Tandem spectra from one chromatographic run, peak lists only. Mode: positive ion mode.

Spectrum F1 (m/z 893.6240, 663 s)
DOMINANT (>70%)	893.6240
MAJOR (30-70%)	890.5878
MINOR (10-30%)	239.2402	288.8527	351.2371	441.2600	454.2764	481.3292	600.7380	644.5209	669.4862	735.5265	736.5331	747.3853	889.6094	890.7707	891.1636	891.6313

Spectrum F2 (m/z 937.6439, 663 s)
DOMINANT (>70%)	937.6500
MAJOR (30-70%)	935.6091
MINOR (10-30%)	213.1179	269.9846	293.2025	394.3962	441.2600	620.1727	693.9348	722.4497	817.5700	831.7700	863.4911	922.6134	933.6355	934.3649	935.4134	935.7572

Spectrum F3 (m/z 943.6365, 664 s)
DOMINANT (>70%)	943.6331
MAJOR (30-70%)	483.9710	498.9786	939.6475	941.7566
MINOR (10-30%)	321.2280	560.6816	570.7184	576.0609	614.4710	657.4344	660.1832	687.3743	881.6619	939.8159	940.0046	940.6653	941.6214

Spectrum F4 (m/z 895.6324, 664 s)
DOMINANT (>70%)	895.6400
MAJOR (30-70%)	893.6228
MINOR (10-30%)	527.3322	559.3993	600.4100	735.5198	736.5265	842.7870	871.5082	892.6498	893.2076
TRACE (<10%)	150.1388	189.1624	270.9910	314.2628	342.2635	667.8873	837.5396

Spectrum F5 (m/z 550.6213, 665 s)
DOMINANT (>70%)	550.6216
MINOR (10-30%)	263.9542	313.1676	363.9783	393.1819	393.3335	400.8024	441.2867	445.3535	473.3718	485.3885	546.3743	547.2765	548.4772
TRACE (<10%)	298.3440	366.1218	529.5053	548.2533

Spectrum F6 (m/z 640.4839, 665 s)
DOMINANT (>70%)	370.2327	640.4754
MINOR (10-30%)	150.1310	309.3215	310.3109	324.1021	327.2986	330.3635	333.2431	400.2283	439.1869	593.5982	594.5753	599.2078	618.8876	637.4950	638.3655	638.5733

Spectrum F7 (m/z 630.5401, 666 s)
DOMINANT (>70%)	630.5381
MAJOR (30-70%)	374.2997
MINOR (10-30%)	375.2974
TRACE (<10%)	191.0256	247.0927	263.1470	322.2228	330.1781	331.2250	358.2848	510.2623	517.2990	531.3551	591.0902	627.4877	627.6189	627.9119	628.5197

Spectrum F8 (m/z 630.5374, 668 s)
DOMINANT (>70%)	630.5351
MAJOR (30-70%)	374.2988
TRACE (<10%)	316.2321	331.2214	375.3012	376.2999	445.3669	544.0225	556.4482	628.5577

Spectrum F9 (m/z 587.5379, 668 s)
DOMINANT (>70%)	587.5323
MINOR (10-30%)	254.2683	281.2760	303.9191	304.2637	332.2780	359.2387	375.2404	431.1948	568.5390	584.5835
TRACE (<10%)	301.2689	479.2845	481.0026	501.3309	530.3124	547.4625	585.4619

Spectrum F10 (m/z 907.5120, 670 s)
DOMINANT (>70%)	424.0109	450.0067	611.2806	625.2708
MAJOR (30-70%)	233.2344	257.1428	271.0015	321.2166	533.3554	538.0028	543.4280	610.0545	612.2692	715.9706	746.4968	802.0964	904.9435	905.8201

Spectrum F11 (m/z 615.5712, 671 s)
DOMINANT (>70%)	615.5748
TRACE (<10%)	255.2247	289.2537	331.2133	336.3105	474.3987	558.3143	560.3495	571.3890	578.5728	593.3550	599.5200	610.3380	612.3712	612.5902	612.8761	613.5057	613.6224

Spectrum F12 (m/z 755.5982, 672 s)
DOMINANT (>70%)	468.1162	753.1086	753.5261
MAJOR (30-70%)	250.2187	331.2794	476.3445	524.8510	547.8653	675.9342	699.6222	702.8126	707.4167	738.0909	752.4181	752.6840	752.9440	753.3222	753.9095

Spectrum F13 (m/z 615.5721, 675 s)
DOMINANT (>70%)	615.5734
MINOR (10-30%)	533.1640	613.5068
TRACE (<10%)	151.1324	251.1978	255.2348	306.1680	339.1455	363.3826	425.2720	457.3657	486.3580	509.0966	531.3551	569.4551	573.5087	597.5082	612.5203

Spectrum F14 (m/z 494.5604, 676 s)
DOMINANT (>70%)	494.5573
MINOR (10-30%)	277.1751	291.1866	295.1924	298.3330	406.2573	433.2686	449.2362	451.2787	455.2959	457.3479	464.2761	473.3163	492.3277
TRACE (<10%)	343.9638	469.1649	481.2823	490.3022

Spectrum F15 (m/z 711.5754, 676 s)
DOMINANT (>70%)	711.5687
MAJOR (30-70%)	709.5477
MINOR (10-30%)	283.2680	439.1831	543.4874	607.3766	613.4759	614.5184	653.5339	663.4520	666.6852	667.6072	698.5772	709.3848
TRACE (<10%)	399.7183	401.2874	495.3116	706.9420

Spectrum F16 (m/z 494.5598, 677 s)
DOMINANT (>70%)	169.1623	248.1459	289.1778	317.9688	358.0797	365.1589	386.1604	417.3430	437.1720	475.4684	477.2910	492.3369
MAJOR (30-70%)	316.0394	337.7851	413.2380	425.1931	455.2889	473.4273

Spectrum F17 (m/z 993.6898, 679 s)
DOMINANT (>70%)	993.7018
MAJOR (30-70%)	644.7312	735.5241	758.4749
MINOR (10-30%)	637.0015	639.2881	701.4275	774.2687	837.8347	861.6003	874.8234	908.5137	973.1453	989.2390	989.6645	990.1746	990.6631	990.7996

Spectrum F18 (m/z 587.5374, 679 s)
DOMINANT (>70%)	587.5305
MINOR (10-30%)	150.1232	179.1720	269.0532	276.2738	328.1311	459.3856	501.3737	507.8174	544.5430	571.4953	584.3215	585.4484	585.5806
TRACE (<10%)	317.0034	506.9845	573.4171	584.6143

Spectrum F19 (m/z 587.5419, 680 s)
DOMINANT (>70%)	587.5407
MAJOR (30-70%)	585.4513
MINOR (10-30%)	259.0783	294.1419	303.1750	305.2652	333.2431	360.9564	387.3388	409.0889	433.3551	485.5148	501.3880	516.2990	543.3388	543.8441	567.5617	584.5692

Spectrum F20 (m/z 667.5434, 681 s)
DOMINANT (>70%)	667.5367
MINOR (10-30%)	665.3917
TRACE (<10%)	294.2731	335.2826	337.3283	362.3140	375.2898	380.3451	448.3854	477.3188	530.7528	560.5759	577.6378	581.9663	611.5511	664.4420	664.5690	665.5071

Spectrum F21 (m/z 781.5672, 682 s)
DOMINANT (>70%)	781.5700
MAJOR (30-70%)	750.5429	778.5261
MINOR (10-30%)	206.0493	214.1427	416.2498	425.9558	569.3486	604.7444	735.9796	765.5524	767.8079	769.9998	777.1981	777.7136	779.4879	779.7309	780.0223

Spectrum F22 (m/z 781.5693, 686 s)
DOMINANT (>70%)	781.5728
TRACE (<10%)	337.1410	364.2580	483.2841	489.2441	502.8021	514.3310	518.0966	590.3774	591.4932	641.9018	653.3709	662.4454	678.0240	718.5997	771.1146	777.2692	779.3005

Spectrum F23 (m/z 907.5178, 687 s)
DOMINANT (>70%)	907.5223
MAJOR (30-70%)	258.1660	612.2765
MINOR (10-30%)	424.3391	490.0482	504.3470	625.2816	709.7753	712.5122	791.5339	824.4926	841.4366	850.6703	891.4747	902.2991	905.0201	905.1927	905.7018

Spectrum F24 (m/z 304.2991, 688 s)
DOMINANT (>70%)	304.2953
MAJOR (30-70%)	212.2352
TRACE (<10%)	203.1408	213.2389	220.1543	274.1482	288.9980

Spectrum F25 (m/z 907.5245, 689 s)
DOMINANT (>70%)	907.5264
MAJOR (30-70%)	511.3140	611.2665	728.0633	835.4930	863.2101	893.9888	904.2724	904.7900	905.2796	905.6879
MINOR (10-30%)	345.2892	557.3959	750.8398	770.3890	802.6561	820.4523	903.6089

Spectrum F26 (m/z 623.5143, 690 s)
DOMINANT (>70%)	623.5196
MINOR (10-30%)	336.2170	340.3407	358.2727	621.4277
TRACE (<10%)	298.3000	393.9785	395.3082	415.9808	452.0102	455.9763	457.9742	532.4430	575.0974	576.4893	593.4732	601.6289	619.3792

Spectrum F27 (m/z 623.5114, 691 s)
DOMINANT (>70%)	620.4218	620.5974	621.5813
MAJOR (30-70%)	220.9874	259.9409	305.1316	311.2865	315.1674	368.3328	373.9573	402.3352	413.9900	415.3758	433.2622	449.3443	519.5486	529.3732	593.4581

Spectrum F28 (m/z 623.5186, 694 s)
DOMINANT (>70%)	622.0100	623.5095
MINOR (10-30%)	229.9266	310.9829	340.3563	355.2747	366.3292	441.2867	477.3606	477.9967	491.1636	527.4244	558.0281	593.4423	619.3886	620.3972	621.2491	621.4132

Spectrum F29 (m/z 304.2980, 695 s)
DOMINANT (>70%)	304.2991
MINOR (10-30%)	212.2401
TRACE (<10%)	150.1232	213.2482	238.1470	261.1447	274.1482

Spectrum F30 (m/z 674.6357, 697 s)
DOMINANT (>70%)	674.6367
MAJOR (30-70%)	569.5519	588.5762
MINOR (10-30%)	150.1310	257.2041	319.3115	360.2542	371.3991	388.3556	415.3529	451.7256	527.3951	551.5459	570.5667	587.5735	605.4814	605.8265	607.5291

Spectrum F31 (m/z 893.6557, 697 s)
DOMINANT (>70%)	893.6575
MINOR (10-30%)	291.8615	348.2806	360.8716	497.3007	498.3000	540.3563	608.5439	609.8655	635.7310	638.4180	705.7730	794.9091	878.7872	889.1104	890.4092	890.5782	891.4456

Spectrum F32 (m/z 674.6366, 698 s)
DOMINANT (>70%)	674.6422
MAJOR (30-70%)	569.5606	570.5706	587.5841	588.5886	603.4875	607.5139
MINOR (10-30%)	288.2896	297.1890	305.2763	343.3257	355.2386	369.3612	373.3239	406.3730	407.3630	552.5453	571.5624

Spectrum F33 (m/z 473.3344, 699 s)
DOMINANT (>70%)	473.3402
MAJOR (30-70%)	471.2319
MINOR (10-30%)	306.1680	345.1470	373.2426	470.3971	471.3352
TRACE (<10%)	180.8568	271.1379	299.1814	326.1595	344.3185	367.0982	376.0187	395.1434	397.2370	415.0672	470.2791

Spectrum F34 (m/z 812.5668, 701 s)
DOMINANT (>70%)	150.1310
MINOR (10-30%)	216.9878	340.3086	373.2303	392.2344	417.2779	562.0408	564.9462	609.1731	621.3956	643.4756	677.7252	785.7159	801.8977	808.6920	809.3732	810.2047	810.5814

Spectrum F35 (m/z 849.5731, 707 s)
DOMINANT (>70%)	781.5699
MAJOR (30-70%)	782.5680	845.5954
MINOR (10-30%)	457.3521	485.1778	497.3098	509.1110	533.3406	593.1376	628.4230	683.4459	714.8793	773.6302	783.5767	797.8593	831.5913	846.2866	847.8837

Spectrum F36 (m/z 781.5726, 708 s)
DOMINANT (>70%)	781.5733
MINOR (10-30%)	497.3000	525.3334
TRACE (<10%)	290.2519	462.3003	474.5652	498.3132	503.3311	526.3411	578.2507	678.4224	687.9696	758.5027	764.7199	767.8432	778.8694	779.2609	779.5367

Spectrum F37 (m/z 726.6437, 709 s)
DOMINANT (>70%)	685.4355
MAJOR (30-70%)	686.4315
MINOR (10-30%)	119.0295	325.8833	361.3318	431.3007	511.3572	521.9779	561.0287	603.3187	620.4108	627.4646	654.0880	673.7648	687.4436	712.6313	723.7009	724.5947

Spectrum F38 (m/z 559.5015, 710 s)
DOMINANT (>70%)	559.5074
MAJOR (30-70%)	557.4277
MINOR (10-30%)	219.1434	277.1751	277.2600	288.2679	305.1649	341.2029	345.2418	400.7896	445.4073	453.3258	454.2084	498.0961	541.4088	555.3359	556.5684
TRACE (<10%)	503.3167

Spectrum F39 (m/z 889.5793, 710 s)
DOMINANT (>70%)	781.5734
MAJOR (30-70%)	782.5713
MINOR (10-30%)	334.1746	445.2055	489.3146	497.3140	770.4951	793.5438	837.3550	862.3114	869.9844	875.5965	884.6740	885.0721	885.6668	885.7829	887.6736	887.8234

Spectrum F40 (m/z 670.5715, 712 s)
DOMINANT (>70%)	670.5682
MAJOR (30-70%)	373.3379	668.5854
MINOR (10-30%)	245.0727	284.1162	305.2772	331.3258	368.3752	374.2975	406.3991	416.4189	429.2908	528.3324	548.2532	569.5416	654.6261	667.4866	668.3156

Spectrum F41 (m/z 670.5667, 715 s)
DOMINANT (>70%)	374.2960	670.5714
MINOR (10-30%)	303.2859	368.3817	372.2950	375.3106	457.3112	527.5415	569.5573	603.4596	609.4406	626.5069	627.6562	632.1840	655.4366	656.6011	667.5153
TRACE (<10%)	385.3466

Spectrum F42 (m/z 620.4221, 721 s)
DOMINANT (>70%)	540.0009	620.4220
MAJOR (30-70%)	351.9453	478.0014	558.0176	590.9661
MINOR (10-30%)	187.9982	247.9350	269.9322	292.9138	373.9572	393.9572	415.9767	473.9961	475.9889	494.0073	605.4186	617.4413

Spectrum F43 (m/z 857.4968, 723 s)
DOMINANT (>70%)	615.4852	631.4847
MAJOR (30-70%)	441.2867	616.4944	632.4966	841.5056	857.4994
MINOR (10-30%)	319.2190	393.2576	445.2727	547.4326	551.9910	633.5263	659.9211	727.7192	842.4915	855.4932	855.7466

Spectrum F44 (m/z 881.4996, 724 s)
DOMINANT (>70%)	881.4976
MAJOR (30-70%)	583.2458	879.4861
MINOR (10-30%)	329.0244	584.2455
TRACE (<10%)	223.1407	270.9805	288.9935	290.9974	327.0119	462.1222	479.2845	611.2766	612.2607	623.2328	625.2581	697.7855	870.6050

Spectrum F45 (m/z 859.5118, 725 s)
DOMINANT (>70%)	615.4944	631.4832	841.5018
MAJOR (30-70%)	616.4983	632.4844	857.4956	859.5172
MINOR (10-30%)	222.9057	304.1858	522.3129	547.8503	579.2516	603.2773	831.5729	839.8286	842.5017	843.4948	856.4685

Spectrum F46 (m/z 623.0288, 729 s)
DOMINANT (>70%)	540.0008	623.0240
MAJOR (30-70%)	331.9554	475.9848	477.9839
MINOR (10-30%)	243.9340	271.9436	289.9430	329.9646	354.9383	373.9557	393.9728	411.2241	413.9740	415.9727	455.9734	558.0032	559.0102

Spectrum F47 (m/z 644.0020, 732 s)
DOMINANT (>70%)	644.0054
MAJOR (30-70%)	468.0885	524.7633
MINOR (10-30%)	250.9351	346.8782	459.2626	487.7506	496.7881	509.2260	539.2307	545.2275	553.2798	555.0505	566.4016	566.6595	567.0086	578.6494	593.0755

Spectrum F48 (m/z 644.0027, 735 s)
DOMINANT (>70%)	644.0001
MINOR (10-30%)	242.9518	418.7766	484.7004	501.4022	503.7110	504.0606	516.2266	523.6541	537.0273	537.1898	538.0767	549.7722	553.2648	562.0861	564.5220	566.7961	621.3002

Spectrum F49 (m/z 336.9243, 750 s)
DOMINANT (>70%)	276.9083	294.9163	312.9239
MAJOR (30-70%)	258.9019
MINOR (10-30%)	240.9845	259.8965	260.8971	278.8981	295.9157	296.9161	300.9511	313.9261	314.9318	317.9248
TRACE (<10%)	180.9768	222.9774	254.9192	282.9414

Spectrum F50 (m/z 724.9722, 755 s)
DOMINANT (>70%)	701.9481
MAJOR (30-70%)	582.0031	683.9551
MINOR (10-30%)	415.0152	435.9865	438.7995	486.7797	518.0095	521.7886	540.2525	570.8249	579.0787	589.6960	632.7770	664.9579	676.8127	681.9549	711.9495

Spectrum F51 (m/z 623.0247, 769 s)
DOMINANT (>70%)	539.9985	623.0251
MAJOR (30-70%)	475.9852
MINOR (10-30%)	246.9233	289.9428	290.9286	331.9474	393.9673	455.9808	477.9828	558.0052
TRACE (<10%)	245.9349	269.9377	333.9462	413.9733	415.9714	519.9976	541.0052

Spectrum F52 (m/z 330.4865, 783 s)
DOMINANT (>70%)	263.9008
MINOR (10-30%)	209.8682	214.8802	224.8896	227.8858	228.8838	233.9261	245.8981	246.8722	247.8949	255.8768	262.8782	264.9040	265.9036	268.9172	269.9322	299.9130	312.9247

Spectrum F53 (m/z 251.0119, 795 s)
DOMINANT (>70%)	235.9910	237.9799
MAJOR (30-70%)	251.0126
MINOR (10-30%)	201.0177	203.9319	204.9436	216.0498	234.9313
TRACE (<10%)	198.9830	202.0248

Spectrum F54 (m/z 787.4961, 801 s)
DOMINANT (>70%)	613.4717
MAJOR (30-70%)	195.0020	524.5048	614.4912	615.4831	769.4797	770.5042	785.5077	787.4922
MINOR (10-30%)	307.3514	421.7561	495.8650	575.4968	594.8776	597.4613	598.4789	616.5006	619.5167

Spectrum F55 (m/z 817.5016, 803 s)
DOMINANT (>70%)	591.4882
MAJOR (30-70%)	579.2516	592.5024	643.5177
MINOR (10-30%)	194.9969	432.2411	489.3568	557.2904	588.4119	591.7101	625.5020	709.3846	747.0018	790.6552	797.5231	813.5031	815.5541	815.7882

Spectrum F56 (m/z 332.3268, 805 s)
DOMINANT (>70%)	240.2697	241.2755	254.8683	304.8643	329.1595
MAJOR (30-70%)	277.1750	291.8614
MINOR (10-30%)	242.2766

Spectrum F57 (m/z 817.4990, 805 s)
DOMINANT (>70%)	591.4869
MAJOR (30-70%)	353.2588	641.5055	645.4879
MINOR (10-30%)	195.0018	248.1960	313.2729	323.0356	470.9200	521.6138	570.7487	579.2709	592.4922	630.4060	813.9830	814.4877	815.5272	815.5881

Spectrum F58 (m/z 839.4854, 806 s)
DOMINANT (>70%)	839.4930
MAJOR (30-70%)	583.2477
MINOR (10-30%)	185.0383	258.9039	307.2508	313.2768	319.2317	323.6775	335.1075	340.8733	688.1032	696.6240	797.4451	835.5006	837.0413	837.4638	837.6035	837.9745

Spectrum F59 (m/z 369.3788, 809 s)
DOMINANT (>70%)	324.3242
MINOR (10-30%)	325.3264
TRACE (<10%)	256.1114	265.1983	298.2448	311.2977	326.1710	326.3260

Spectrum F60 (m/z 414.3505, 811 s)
DOMINANT (>70%)	414.3505
TRACE (<10%)	240.9192	259.1296	263.1676	277.1644	281.1049	282.7746	300.8706	329.1479	330.2243	339.2980	343.1130	368.3327	369.3488	371.1028	398.8266	411.2060	412.1890

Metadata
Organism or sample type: Cyanobacteria
Acquired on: microTOF LC
Preparation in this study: Crude extracts and 75% and 100% MeOH fractions after C8 chromatography; analysed by LC-MS on a microTOF LC instrument.
Setting: freshwater
Material: culture extract
Method: microTOF LC
Dataset: Freshwater Cyanobacteria Crudes and Fractions University of Hawaii at Manoa
Repository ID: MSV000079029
